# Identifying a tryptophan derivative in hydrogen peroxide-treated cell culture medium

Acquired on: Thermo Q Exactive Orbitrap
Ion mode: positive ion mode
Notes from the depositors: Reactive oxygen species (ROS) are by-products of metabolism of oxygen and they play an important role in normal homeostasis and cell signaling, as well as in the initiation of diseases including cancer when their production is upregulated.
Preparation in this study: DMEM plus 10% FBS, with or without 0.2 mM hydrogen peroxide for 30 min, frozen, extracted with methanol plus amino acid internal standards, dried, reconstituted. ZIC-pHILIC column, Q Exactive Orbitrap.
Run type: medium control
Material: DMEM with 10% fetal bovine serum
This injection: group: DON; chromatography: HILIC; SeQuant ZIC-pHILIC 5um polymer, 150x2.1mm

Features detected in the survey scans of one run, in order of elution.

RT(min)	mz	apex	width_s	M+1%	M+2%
18.35	137.9837	1.0e5	161	-	-
18.35	139.0500	7.1e4	264	-	-
18.35	143.0484	4.5e4	233	-	-
18.61	147.1441	1.5e5	10	-	-
18.61	128.0819	6.5e4	53	-	-
18.64	137.0708	4.7e5	66	5	2
18.66	85.0846	9.7e4	8	-	-
18.68	147.0797	3.0e5	11	-	-
18.71	149.0230	3.9e4	189	-	-
18.73	130.1133	1.5e5	8	-	-
18.73	267.1118	1.1e5	33	16	-
18.77	170.0978	6.7e4	12	-	-
18.77	266.0777	5.7e4	39	-	-
18.79	147.1446	5.3e5	13	7	-
18.79	130.1127	1.9e5	14	-	-
18.79	212.1498	1.1e5	18	-	-
18.79	235.9122	6.9e4	332	-	-
18.82	148.1096	2.2e5	28	-	-
18.82	84.0951	6.0e4	18	-	-
18.82	337.1684	5.0e4	20	-	-
18.82	353.1461	4.0e4	27	-	-
18.84	191.0761	3.6e5	35	7	-
18.84	177.1084	2.0e5	28	-	-
18.84	293.2171	1.7e5	16	16	-
18.84	210.1080	1.3e5	31	-	-
18.84	209.0740	9.8e4	43	-	-
18.84	315.1866	9.1e4	21	-	-
18.84	331.1640	7.5e4	21	14	-
18.84	315.1991	5.8e4	18	-	-
18.84	225.0513	5.2e4	42	-	-
18.84	600.2824	4.8e4	44	-	-
18.84	101.1077	4.8e4	24	-	-
18.84	359.1627	4.6e4	20	-	-
18.86	155.1612	9.8e4	20	-	-
18.86	291.6390	8.4e4	403	25	-
18.86	154.1297	7.9e4	26	-	-
18.86	112.0759	6.3e4	31	-	-
18.86	301.2314	5.9e4	18	-	-
18.86	136.0999	5.5e4	29	-	-
18.86	214.0982	5.3e4	35	-	-
